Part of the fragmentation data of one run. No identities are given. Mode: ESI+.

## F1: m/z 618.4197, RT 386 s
strong (>30%): 319.2249 320.2279
medium (5-30%): 618.4244
weak (<5%): 233.1913 321.2279 477.9740

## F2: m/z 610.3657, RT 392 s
strong (>30%): 610.3646
medium (5-30%): 199.0588 359.1594

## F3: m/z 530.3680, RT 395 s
strong (>30%): 530.3674
medium (5-30%): 121.0646 165.0908 209.1263 233.1897 234.1894 277.2158 278.2176 315.1784 316.1892 427.3069 428.3024
weak (<5%): 105.0714 271.1629

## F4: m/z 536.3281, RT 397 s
strong (>30%): 536.3282
medium (5-30%): 254.0983 256.1070 285.1318 449.2912

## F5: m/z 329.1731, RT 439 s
strong (>30%): 329.1717
medium (5-30%): 217.0457

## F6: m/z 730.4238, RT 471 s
strong (>30%): 730.4211
medium (5-30%): 105.0316 149.0586 150.0646 726.4768
weak (<5%): 243.1225 479.2321 726.7320 727.4650

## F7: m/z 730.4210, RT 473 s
strong (>30%): 730.4222
medium (5-30%): 149.0572 150.0625 726.4741 727.4583

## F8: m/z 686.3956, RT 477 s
strong (>30%): 686.3959
medium (5-30%): 682.4404
weak (<5%): 149.0600 233.1925 243.1395 287.1454 303.1222 320.1205 347.1457 563.3622 613.2966 684.4512

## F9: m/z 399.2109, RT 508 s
strong (>30%): 399.2122
medium (5-30%): 172.0909 296.2934
weak (<5%): 199.0744

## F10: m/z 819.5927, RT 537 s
strong (>30%): 200.1640
medium (5-30%): 156.1386 201.1673 802.5677 819.5988

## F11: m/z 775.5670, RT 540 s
strong (>30%): 200.1635 775.5677
medium (5-30%): 201.1685 758.5386 759.5422
weak (<5%): 156.1385 233.1871

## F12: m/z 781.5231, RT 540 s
strong (>30%): 781.5244
medium (5-30%): 200.1621 202.1668 778.5650 779.4764

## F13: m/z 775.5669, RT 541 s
strong (>30%): 200.1644
medium (5-30%): 156.1377 201.1685 758.5377 775.5648
weak (<5%): 144.1001 233.1909 410.4166 415.1889

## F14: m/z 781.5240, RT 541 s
strong (>30%): 781.5228
medium (5-30%): 200.1632 777.5620 779.4599 779.5037

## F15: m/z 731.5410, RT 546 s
strong (>30%): 200.1646
medium (5-30%): 201.1683 714.5161 715.5223 731.5432
weak (<5%): 144.1023 156.1381 233.1902 337.1156

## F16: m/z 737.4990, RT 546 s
strong (>30%): 737.4982
medium (5-30%): 201.1695 202.1767 735.4719 735.7812

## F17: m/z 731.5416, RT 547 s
strong (>30%): 200.1648
medium (5-30%): 156.1384 201.1670 714.5137 715.5222 731.5405
weak (<5%): 144.1005 202.1704 277.2118 716.5193

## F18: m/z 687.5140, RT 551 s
strong (>30%): 200.1646
medium (5-30%): 201.1673 670.4897 687.5172
weak (<5%): 156.1394 233.1922 670.6066 671.4891

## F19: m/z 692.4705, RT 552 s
strong (>30%): 692.4703
medium (5-30%): 200.1653
weak (<5%): 201.1676 202.1715 688.5301 689.4704 690.4763

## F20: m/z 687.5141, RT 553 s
strong (>30%): 200.1645
medium (5-30%): 156.1376 201.1665 670.4886 671.4882 687.5103
weak (<5%): 144.1012 147.0820 233.1916 244.1949 672.4926 673.5018

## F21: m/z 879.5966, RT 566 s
strong (>30%): 216.1419
medium (5-30%): 160.0769 217.1451 218.1382 219.1389 301.2319 879.5939

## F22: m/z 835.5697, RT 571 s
strong (>30%): 216.1414
medium (5-30%): 160.0762 217.1444 218.1367 233.1925 835.5680
weak (<5%): 219.1348

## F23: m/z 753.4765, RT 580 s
strong (>30%): 217.1428 218.1373 537.3385 538.3401 563.3528 753.4741
medium (5-30%): 216.1409 219.1450 539.3504 564.3534 565.3529 750.5166

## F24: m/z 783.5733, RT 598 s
strong (>30%): 393.2981 413.2654
medium (5-30%): 301.1415 307.2275 394.3006 395.3031 414.2689
weak (<5%): 109.1006 261.2324 396.3106 413.3280 415.2743 780.5167

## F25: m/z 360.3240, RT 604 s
strong (>30%): 360.3241
medium (5-30%): 359.2361 360.2414

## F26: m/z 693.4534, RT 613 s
strong (>30%): 693.4536
medium (5-30%): 691.5027
weak (<5%): 135.1183 210.1962 413.2594 469.2709 691.4362

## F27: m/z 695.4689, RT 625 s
strong (>30%): 695.4700
medium (5-30%): 467.2667 693.4513
weak (<5%): 284.2356

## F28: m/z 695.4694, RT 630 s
strong (>30%): 695.4706
medium (5-30%): 413.2627 693.4534
weak (<5%): 374.2513 411.2369 469.2648

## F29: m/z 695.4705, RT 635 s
strong (>30%): 695.4701
medium (5-30%): 254.0991 285.2401 441.2460 467.2608 468.2614 469.2748 470.2768 693.4543
weak (<5%): 109.0997 209.1912 243.0822 471.3979

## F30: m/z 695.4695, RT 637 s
strong (>30%): 695.4682
medium (5-30%): 262.2509 680.5447 693.4540
weak (<5%): 109.1010 240.0826 381.2726 467.2531 469.2771 518.4916 691.5829

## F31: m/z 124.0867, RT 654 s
strong (>30%): 124.0859
medium (5-30%): 123.0916

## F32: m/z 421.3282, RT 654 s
strong (>30%): 421.3297
medium (5-30%): 149.0195 195.1227 419.2751

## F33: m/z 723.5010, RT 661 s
strong (>30%): 723.5004
medium (5-30%): 467.2686 721.4864
weak (<5%): 124.0958 439.2667 468.2657 495.2913 685.4337 720.5405 721.6493

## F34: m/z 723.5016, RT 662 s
strong (>30%): 721.4851 723.5014
medium (5-30%): 467.2620 469.2561 495.2971 544.5062 584.4647 706.5587

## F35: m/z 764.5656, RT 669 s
strong (>30%): 764.5649
medium (5-30%): 695.4903
weak (<5%): 339.2861

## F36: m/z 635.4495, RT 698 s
strong (>30%): 635.4501
medium (5-30%): 509.3094

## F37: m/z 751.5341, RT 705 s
strong (>30%): 751.5344
medium (5-30%): 467.2598 749.5217
weak (<5%): 121.1009 467.2990 468.2643 523.3349 612.4929 613.5026

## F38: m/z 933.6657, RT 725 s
strong (>30%): 309.2779 933.6664
medium (5-30%): 121.0627 310.2825 726.5192 929.7050 930.7180
weak (<5%): 147.0848 277.2165 278.2194 311.2830 725.5178 928.7001 931.5217 931.7094

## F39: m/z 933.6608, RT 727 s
strong (>30%): 933.6621
medium (5-30%): 309.2794 310.2843 311.2910 725.5146 726.5200 727.5332 929.7100

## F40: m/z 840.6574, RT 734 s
strong (>30%): 309.2801 840.6567
medium (5-30%): 233.1896 277.2208 310.2832
weak (<5%): 121.0670 133.0836 147.0809 147.1153 165.0911 291.2682 310.3340 311.2877 335.2985 353.3047 836.5550

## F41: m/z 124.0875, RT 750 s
strong (>30%): 124.0869
medium (5-30%): 106.0672

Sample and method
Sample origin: Cyanobacteria
Instrument: maXis
Project: Cyanobacteria Plate 32 33 34
